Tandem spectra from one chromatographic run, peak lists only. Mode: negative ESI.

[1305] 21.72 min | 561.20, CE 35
(551.83,20) (543.07,100) (541.39,41) (534.01,19) (519.14,8) (515.73,8) (514.89,12) (508.25,57) (490.12,20) (486.68,61) (480.81,10) (469.06,7)

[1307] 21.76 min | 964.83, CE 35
(946.68,23) (934.02,34) (932.43,100) (898.23,61) (859.70,19) (603.89,40) (581.11,63)

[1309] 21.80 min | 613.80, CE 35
(595.77,78) (583.19,40) (579.15,85) (573.78,33) (568.11,100) (545.92,31) (539.85,26) (507.64,24)

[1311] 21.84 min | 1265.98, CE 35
(1106.04,100) (1006.17,3)

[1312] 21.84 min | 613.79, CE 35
(597.80,35) (596.70,37) (595.97,73) (572.96,49) (571.53,52) (570.49,33) (569.87,100) (568.51,15) (567.85,81) (524.11,18) (275.49,16)

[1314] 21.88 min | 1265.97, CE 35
(1105.91,100)

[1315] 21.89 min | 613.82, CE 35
(613.66,14) (605.72,46) (604.77,10) (604.17,7) (597.10,14) (595.75,100) (590.48,10) (577.65,32) (571.04,22) (569.88,20) (567.83,48) (550.05,40) (527.98,63) (516.87,15)

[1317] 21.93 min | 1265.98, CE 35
(1106.01,100) (1006.18,85)

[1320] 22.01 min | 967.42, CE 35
(931.14,100) (807.24,56)

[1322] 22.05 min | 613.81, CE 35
(613.62,40) (605.42,100) (604.80,56) (600.32,31) (595.99,23) (594.93,12) (590.93,45) (570.02,32) (567.85,35) (542.29,23) (533.47,14) (523.88,18) (467.70,25) (399.88,29)

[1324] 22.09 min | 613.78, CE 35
(613.44,100) (604.46,37) (596.41,13) (590.72,23) (581.81,78) (569.71,27) (556.41,31) (479.86,14) (420.79,25)

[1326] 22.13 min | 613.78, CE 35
(614.07,24) (604.26,44) (595.60,54) (590.85,20) (582.36,100) (567.67,47) (553.89,15) (503.83,27) (447.78,40)

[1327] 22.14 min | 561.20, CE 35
(543.63,25) (542.85,60) (540.17,100) (538.03,52) (518.74,13) (518.13,26) (517.22,48) (502.57,53) (497.15,40) (496.41,48) (487.72,19) (266.15,41)

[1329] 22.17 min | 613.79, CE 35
(600.18,100) (596.42,16) (595.27,10) (590.20,25) (579.22,32) (576.38,22) (570.78,56) (556.96,12) (556.15,15) (541.60,16)

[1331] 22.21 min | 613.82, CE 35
(606.41,18) (605.31,34) (599.72,49) (595.94,34) (590.82,26) (575.69,50) (570.01,64) (568.74,21) (567.56,100) (533.00,64) (469.94,9)

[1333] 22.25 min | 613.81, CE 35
(614.12,93) (605.48,18) (597.05,48) (595.78,100) (590.22,28) (572.08,43) (570.78,13) (567.81,22) (525.75,26) (509.89,35) (505.85,47)

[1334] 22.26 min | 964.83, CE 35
(944.64,9) (935.52,100) (900.29,44) (818.82,20) (703.75,15)

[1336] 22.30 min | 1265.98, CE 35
(1106.08,100) (1006.20,20)

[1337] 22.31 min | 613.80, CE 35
(605.09,15) (596.90,38) (595.87,100) (593.68,24) (590.82,75) (570.74,11) (570.05,40) (568.63,29) (567.72,32)

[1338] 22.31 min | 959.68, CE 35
(950.13,100)

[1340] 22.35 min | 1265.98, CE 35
(1260.73,24) (1105.87,100) (1085.97,8)

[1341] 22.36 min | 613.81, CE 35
(613.70,12) (603.81,18) (596.11,53) (592.14,46) (585.68,23) (578.05,21) (574.52,19) (573.83,32) (567.42,45) (566.54,100) (544.15,9)

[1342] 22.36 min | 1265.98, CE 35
(1107.17,12) (1106.09,100) (1006.04,25)

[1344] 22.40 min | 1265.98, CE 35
(1242.33,24) (1105.89,100) (744.29,4)

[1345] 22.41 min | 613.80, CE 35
(595.97,23) (595.35,26) (592.04,39) (591.23,44) (567.72,100) (556.28,24) (546.09,11)

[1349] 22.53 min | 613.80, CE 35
(613.57,23) (605.58,19) (604.66,100) (595.87,19) (591.36,23) (583.13,61) (570.29,58) (567.65,32) (566.89,18) (551.86,39) (545.88,12) (435.70,8)

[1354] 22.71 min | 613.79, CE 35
(607.23,9) (593.36,27) (592.03,100) (590.78,7) (584.93,14) (570.86,14) (569.97,25) (568.16,38) (469.95,10) (353.03,25)

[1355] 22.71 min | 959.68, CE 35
(952.18,67) (887.15,100) (871.22,99)

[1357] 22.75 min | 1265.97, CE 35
(1106.20,51) (1105.58,100) (1005.94,42) (772.65,10)

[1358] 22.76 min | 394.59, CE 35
(386.38,59) (379.36,48) (376.48,62) (371.49,47) (349.84,53) (349.13,82) (323.21,51) (319.35,100) (311.03,37) (258.97,46) (223.06,61)

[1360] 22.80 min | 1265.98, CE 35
(1105.95,100) (1103.37,20) (1006.14,97) (906.39,11)

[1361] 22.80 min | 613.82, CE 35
(606.67,22) (584.18,42) (581.39,11) (576.82,43) (567.80,100) (561.39,15) (545.35,13) (532.24,23) (523.58,22) (522.45,41) (402.19,6)

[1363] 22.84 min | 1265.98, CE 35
(1105.93,100) (1005.95,31) (906.23,8) (369.22,5)

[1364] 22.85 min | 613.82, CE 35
(604.34,55) (597.09,23) (595.81,95) (591.30,95) (567.85,100) (556.96,49) (483.95,36) (470.04,75)

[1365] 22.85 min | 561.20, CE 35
(552.85,39) (551.40,76) (545.76,18) (543.83,18) (542.82,99) (533.58,26) (525.25,54) (519.02,22) (515.77,95) (514.72,100) (502.07,61) (495.10,30) (487.74,67) (486.61,53) (470.96,40)

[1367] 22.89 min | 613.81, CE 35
(604.38,33) (596.00,100) (590.66,24) (583.08,43) (582.13,8) (570.68,6) (569.72,31) (567.66,18) (565.51,4) (552.26,9) (545.85,13) (527.81,10) (523.39,25) (483.40,25)

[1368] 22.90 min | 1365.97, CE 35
(1345.38,87) (1205.95,100)

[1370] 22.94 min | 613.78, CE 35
(606.34,20) (605.71,100) (599.60,14) (595.60,20) (590.15,13) (581.15,55) (576.87,10) (570.10,32) (568.11,27) (566.33,11) (561.64,29) (520.55,11) (473.01,10) (261.96,19)

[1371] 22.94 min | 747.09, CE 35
(718.65,49) (716.20,100) (682.66,26)

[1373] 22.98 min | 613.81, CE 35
(607.20,100) (595.63,14) (591.15,19) (588.84,9) (581.25,19) (568.00,21) (558.71,7) (541.97,5)

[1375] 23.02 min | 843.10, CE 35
(810.17,100) (797.69,41) (796.38,36)

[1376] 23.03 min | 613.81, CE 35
(613.45,33) (595.96,100) (595.27,6) (591.16,14) (581.29,57) (569.82,15) (567.79,27) (563.11,22) (561.85,11) (522.02,4) (518.38,22) (466.85,18)

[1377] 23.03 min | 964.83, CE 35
(949.35,64) (946.02,100) (881.10,74) (856.71,30)

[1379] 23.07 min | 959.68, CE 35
(946.65,59) (942.24,19) (941.36,21) (927.59,42) (913.46,100) (745.87,39)

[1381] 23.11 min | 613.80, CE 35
(613.81,25) (611.81,25) (600.39,46) (599.56,33) (595.82,57) (595.10,100) (591.39,41) (580.97,19) (569.65,39) (525.17,79) (495.72,40) (391.94,23) (328.87,49)

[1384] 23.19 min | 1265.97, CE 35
(1256.62,14) (1252.89,35) (1106.03,100) (1006.03,19) (562.36,6)

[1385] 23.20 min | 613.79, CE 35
(604.41,100) (595.15,30) (572.78,20) (571.87,13) (468.08,10)

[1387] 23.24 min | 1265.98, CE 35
(1106.28,100) (1005.89,20)

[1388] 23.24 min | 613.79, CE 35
(595.52,82) (592.28,12) (590.45,100) (587.13,89) (585.31,98) (581.98,15) (570.31,70) (567.83,14) (519.85,11)

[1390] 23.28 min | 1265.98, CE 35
(1265.90,5) (1106.09,100) (1006.15,10)

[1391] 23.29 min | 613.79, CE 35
(605.27,39) (596.90,22) (591.73,16) (585.37,15) (584.71,10) (582.72,76) (567.96,100) (562.32,13) (541.31,41) (468.09,21)

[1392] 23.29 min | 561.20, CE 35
(546.58,34) (541.95,9) (537.92,50) (532.56,20) (524.82,100) (517.51,93) (514.85,24) (498.99,39) (487.12,21) (470.93,29) (449.06,14)

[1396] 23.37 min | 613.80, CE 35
(613.79,13) (611.78,20) (591.09,45) (581.91,100) (569.89,30) (568.46,13) (567.64,31) (555.50,13) (520.82,21) (518.15,6) (437.24,7) (411.16,13)

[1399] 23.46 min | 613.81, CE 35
(604.72,17) (596.75,11) (595.90,61) (586.47,42) (581.56,100) (570.77,15) (567.63,95) (547.34,31) (540.93,38) (522.76,16) (479.38,20) (440.00,76) (367.55,9)

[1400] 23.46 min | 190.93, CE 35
(174.92,1) (173.05,1) (149.08,2) (146.84,100)

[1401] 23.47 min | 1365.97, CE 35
(1205.85,100)

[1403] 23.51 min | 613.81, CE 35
(613.84,14) (606.43,28) (595.95,16) (590.32,63) (567.50,10) (541.70,22) (539.92,15) (535.14,43) (526.24,35) (523.75,16) (461.66,100) (413.41,50)

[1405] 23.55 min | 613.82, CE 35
(604.90,26) (600.72,43) (591.36,100) (584.97,58) (582.04,12) (569.89,29) (550.26,74) (523.49,21) (469.87,36)

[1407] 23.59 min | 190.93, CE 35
(172.96,2) (146.83,100) (102.96,1)

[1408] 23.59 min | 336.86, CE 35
(319.31,13) (292.89,100) (290.92,13) (262.75,20) (208.76,7) (190.87,62) (146.92,5)

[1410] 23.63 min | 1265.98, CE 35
(1106.53,2) (1105.87,100) (1006.72,1) (1005.92,7) (924.01,3) (906.28,17)

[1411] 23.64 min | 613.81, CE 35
(605.74,54) (595.40,75) (591.89,28) (590.41,100) (589.58,87) (575.88,24) (567.98,33) (552.06,39) (550.86,25) (540.43,26) (533.47,28)

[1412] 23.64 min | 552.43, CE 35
(544.26,33) (537.73,23) (534.58,100) (532.87,34) (523.79,42) (508.81,17) (507.59,34) (506.62,32) (505.78,24) (500.80,33) (499.54,19) (374.87,52)

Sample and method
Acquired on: LTQ-FT (Thermo Fisher Scientific)
Sample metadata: blank or medium control
Project: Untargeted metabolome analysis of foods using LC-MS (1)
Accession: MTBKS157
